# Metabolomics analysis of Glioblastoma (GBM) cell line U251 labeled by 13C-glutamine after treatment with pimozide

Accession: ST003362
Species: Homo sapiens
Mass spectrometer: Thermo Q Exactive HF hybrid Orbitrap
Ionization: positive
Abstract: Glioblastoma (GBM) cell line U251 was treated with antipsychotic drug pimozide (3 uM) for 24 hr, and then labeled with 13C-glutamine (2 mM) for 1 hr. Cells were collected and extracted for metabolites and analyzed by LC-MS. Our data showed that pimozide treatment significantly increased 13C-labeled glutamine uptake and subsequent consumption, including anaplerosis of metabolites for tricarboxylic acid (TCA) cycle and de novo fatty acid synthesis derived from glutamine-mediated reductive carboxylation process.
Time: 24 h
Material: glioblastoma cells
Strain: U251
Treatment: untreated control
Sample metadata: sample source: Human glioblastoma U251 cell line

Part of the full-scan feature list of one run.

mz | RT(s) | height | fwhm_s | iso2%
509.355 | 136 | 2.0e5 | 2 | -
275.232 | 136 | 3.7e5 | 3 | -
198.185 | 136 | 3.2e5 | 3 | -
180.174 | 136 | 2.3e5 | 3 | -
195.062 | 137 | 1.5e5 | 3 | -
243.087 | 139 | 3.4e5 | 3 | -
244.092 | 139 | 4.7e5 | 12 | -
112.050 | 140 | 4.8e5 | 24 | -
74.060 | 140 | 3.6e5 | 2 | -
148.042 | 140 | 1.1e6 | 16 | -
160.075 | 141 | 2.5e5 | 3 | -
148.023 | 141 | 2.7e5 | 16 | -
100.021 | 141 | 3.1e5 | 17 | -
206.129 | 142 | 2.7e5 | 15 | -
147.030 | 142 | 3.0e5 | 17 | -
74.060 | 142 | 4.0e5 | 2 | -
205.126 | 143 | 8.4e5 | 16 | -
84.081 | 143 | 4.6e5 | 45 | -
374.036 | 143 | 2.4e5 | 25 | -
186.034 | 143 | 2.0e5 | 12 | -
162.076 | 143 | 1.6e5 | 9 | -
84.044 | 144 | 3.9e5 | 7 | -
124.097 | 144 | 3.7e5 | 2 | -
107.070 | 144 | 2.8e5 | 2 | -
268.130 | 144 | 4.2e5 | 1 | 5
239.125 | 145 | 2.3e5 | 2 | -
84.044 | 145 | 4.6e5 | 6 | -
199.133 | 145 | 1.7e5 | 2 | -
254.115 | 146 | 6.4e5 | 2 | 4
152.143 | 146 | 2.1e5 | 2 | -
247.201 | 146 | 1.6e5 | 2 | -
170.153 | 146 | 2.9e5 | 2 | -
185.117 | 146 | 1.5e5 | 2 | -
69.045 | 146 | 4.8e5 | 3 | -
225.110 | 146 | 1.6e5 | 4 | -
102.127 | 147 | 7.4e5 | 57 | -
125.071 | 147 | 3.4e5 | 77 | -
74.096 | 147 | 3.3e5 | 60 | -
203.223 | 147 | 2.2e5 | 30 | -
352.054 | 147 | 7.1e5 | 20 | -
244.154 | 147 | 1.8e5 | 3 | -
357.070 | 147 | 1.7e5 | 18 | -
235.117 | 147 | 1.8e5 | 3 | -
74.060 | 148 | 4.3e5 | 5 | -
257.099 | 148 | 1.1e6 | 3 | -
217.107 | 148 | 3.2e5 | 3 | -
74.060 | 148 | 4.1e5 | 2 | -
273.074 | 148 | 1.5e5 | 3 | -
89.071 | 148 | 1.5e5 | 11 | -
335.089 | 149 | 1.1e6 | 14 | -
179.048 | 149 | 2.1e5 | 14 | -
346.046 | 149 | 6.2e5 | 11 | -
331.075 | 149 | 6.1e5 | 14 | -
615.172 | 149 | 2.1e5 | 8 | -
351.062 | 149 | 1.5e5 | 8 | -
258.278 | 150 | 2.3e5 | 4 | -
332.067 | 150 | 2.2e5 | 13 | -
123.099 | 150 | 1.5e5 | 11 | -
69.045 | 150 | 5.0e5 | 10 | -
312.104 | 150 | 2.7e5 | 15 | -
311.102 | 150 | 3.8e5 | 14 | -
315.102 | 150 | 3.1e5 | 15 | -
314.110 | 150 | 4.9e5 | 14 | -
637.155 | 150 | 1.6e5 | 9 | -
222.112 | 152 | 2.2e5 | 174 | -
224.128 | 152 | 4.4e5 | 151 | -
84.044 | 152 | 3.2e5 | 4 | -
202.144 | 152 | 2.1e5 | 4 | -
74.060 | 152 | 4.3e5 | 63 | -
158.154 | 152 | 2.8e5 | 19 | -
184.133 | 153 | 3.0e5 | 4 | -
108.081 | 154 | 2.6e5 | 16 | -
152.070 | 154 | 7.6e5 | 12 | -
138.066 | 155 | 3.7e5 | 11 | -
157.080 | 155 | 2.9e5 | 10 | -
258.169 | 155 | 2.0e5 | 10 | -
159.969 | 156 | 1.8e5 | 60 | -
80.948 | 156 | 2.1e5 | 51 | -
168.065 | 157 | 7.5e5 | 17 | -
141.958 | 157 | 4.0e5 | 39 | -
182.985 | 157 | 3.6e5 | 45 | -
84.044 | 157 | 3.2e5 | 3 | -
230.247 | 159 | 1.9e5 | 11 | -
236.998 | 159 | 1.5e5 | 11 | -
86.060 | 160 | 2.0e5 | 1 | -
215.016 | 160 | 1.6e5 | 13 | -
74.096 | 160 | 3.2e5 | 46 | -
139.050 | 161 | 2.1e5 | 22 | -
241.079 | 161 | 4.2e5 | 18 | -
219.097 | 161 | 4.1e5 | 14 | -
86.060 | 162 | 2.1e5 | 6 | -
344.090 | 162 | 1.1e6 | 8 | -
213.073 | 169 | 1.8e5 | 9 | -
84.044 | 169 | 2.9e5 | 3 | -
157.097 | 170 | 2.9e5 | 22 | -
84.081 | 171 | 3.4e5 | 9 | -
212.053 | 172 | 8.3e5 | 7 | -
228.026 | 172 | 1.6e5 | 7 | -
190.071 | 172 | 7.1e5 | 6 | -
130.050 | 172 | 5.5e5 | 10 | -
84.044 | 172 | 2.8e5 | 2 | -
97.039 | 173 | 3.4e5 | 38 | -
262.128 | 173 | 4.4e5 | 12 | -
86.060 | 173 | 1.9e5 | 12 | -
84.081 | 177 | 3.1e5 | 7 | -
86.060 | 179 | 1.8e5 | 5 | -
242.641 | 180 | 2.7e5 | 23 | -
274.274 | 180 | 1.7e5 | 15 | -
188.128 | 180 | 3.0e5 | 10 | -
170.117 | 181 | 4.3e5 | 10 | -
210.110 | 182 | 3.5e5 | 9 | -
86.060 | 183 | 1.7e5 | 87 | -
221.092 | 187 | 1.6e5 | 5 | -
84.044 | 193 | 2.5e5 | 8 | -
218.138 | 193 | 2.7e5 | 25 | -
202.180 | 195 | 2.8e5 | 17 | -
84.081 | 202 | 3.4e5 | 21 | -
74.096 | 205 | 2.9e5 | 1 | -
176.065 | 207 | 2.5e5 | 4 | -
69.045 | 207 | 5.0e5 | 54 | -
175.119 | 207 | 1.7e5 | 13 | -
609.091 | 207 | 1.5e5 | 55 | -
584.088 | 207 | 1.5e5 | 66 | -
133.099 | 208 | 3.4e5 | 3 | -
61.028 | 208 | 5.7e5 | 28 | -
69.070 | 208 | 5.3e5 | 5 | -
258.109 | 208 | 2.6e5 | 14 | -
134.106 | 209 | 3.3e5 | 5 | -
220.037 | 209 | 2.8e5 | 4 | -
226.045 | 209 | 3.2e5 | 7 | -
550.410 | 209 | 1.8e5 | 6 | -
204.063 | 209 | 4.9e5 | 4 | -
203.223 | 209 | 1.6e5 | 10 | -
124.047 | 210 | 1.7e5 | 7 | -
137.079 | 210 | 5.0e5 | 8 | -
166.058 | 210 | 6.0e5 | 8 | -
147.044 | 210 | 1.0e6 | 8 | -
121.064 | 210 | 1.8e5 | 8 | -
184.086 | 210 | 3.1e5 | 8 | -
119.049 | 211 | 1.1e6 | 8 | -
344.090 | 211 | 6.0e5 | 17 | -
91.054 | 211 | 5.3e5 | 8 | -
95.049 | 211 | 4.6e5 | 8 | -
366.039 | 212 | 4.3e5 | 11 | -
453.170 | 212 | 3.5e5 | 9 | -
84.044 | 212 | 2.5e5 | 90 | -
388.022 | 213 | 2.3e5 | 13 | -
323.079 | 213 | 1.1e6 | 8 | -
503.150 | 213 | 5.2e5 | 6 | -
324.081 | 213 | 2.4e5 | 8 | -
304.065 | 213 | 3.9e5 | 9 | -
69.045 | 214 | 5.0e5 | 14 | -
158.154 | 214 | 2.2e5 | 24 | -
360.031 | 214 | 3.4e5 | 7 | -
228.026 | 214 | 1.7e5 | 9 | -
132.066 | 214 | 1.5e5 | 5 | -
212.052 | 214 | 7.4e5 | 10 | -
139.050 | 215 | 1.9e5 | 14 | -
221.092 | 215 | 2.6e5 | 10 | -
121.039 | 215 | 1.6e5 | 11 | -
665.126 | 215 | 1.4e5 | 6 | -
190.071 | 216 | 4.6e5 | 10 | -
191.164 | 216 | 4.2e5 | 225 | -
608.088 | 217 | 6.5e5 | 76 | -
74.060 | 220 | 3.7e5 | 14 | -
138.066 | 221 | 4.0e5 | 11 | -
157.080 | 222 | 3.4e5 | 11 | -
61.028 | 222 | 5.0e5 | 8 | -
97.039 | 223 | 1.9e5 | 79 | -
152.070 | 224 | 9.8e5 | 13 | -
134.060 | 224 | 1.8e5 | 11 | -
176.065 | 229 | 3.7e5 | 12 | -
69.070 | 229 | 2.0e5 | 6 | -
305.097 | 229 | 2.8e5 | 8 | -
69.070 | 230 | 2.4e5 | 1 | -
419.315 | 230 | 4.8e5 | 82 | -
134.106 | 230 | 4.0e5 | 14 | -
432.235 | 232 | 2.1e5 | 34 | -
630.068 | 232 | 1.9e5 | 29 | -
74.060 | 232 | 3.6e5 | 121 | -
144.982 | 232 | 2.8e5 | 74 | -
80.948 | 235 | 1.5e5 | 27 | -
69.070 | 235 | 4.4e5 | 9 | -
262.128 | 235 | 4.9e5 | 11 | -
69.045 | 235 | 4.8e5 | 7 | -
332.188 | 235 | 2.7e5 | 12 | -
87.100 | 236 | 9.2e5 | 14 | -
550.410 | 237 | 1.6e5 | 14 | -
133.099 | 237 | 3.4e5 | 1 | -
185.165 | 243 | 4.0e5 | 17 | -
354.133 | 245 | 9.8e5 | 14 | -
260.167 | 246 | 1.4e5 | 10 | -
405.207 | 247 | 1.5e5 | 12 | -
175.086 | 248 | 7.8e5 | 3 | -
226.045 | 249 | 1.8e5 | 14 | -
95.049 | 250 | 4.2e5 | 11 | -
184.086 | 250 | 3.0e5 | 10 | -
139.050 | 250 | 3.7e5 | 5 | -
121.039 | 250 | 3.3e5 | 5 | -
119.049 | 250 | 9.2e5 | 11 | -
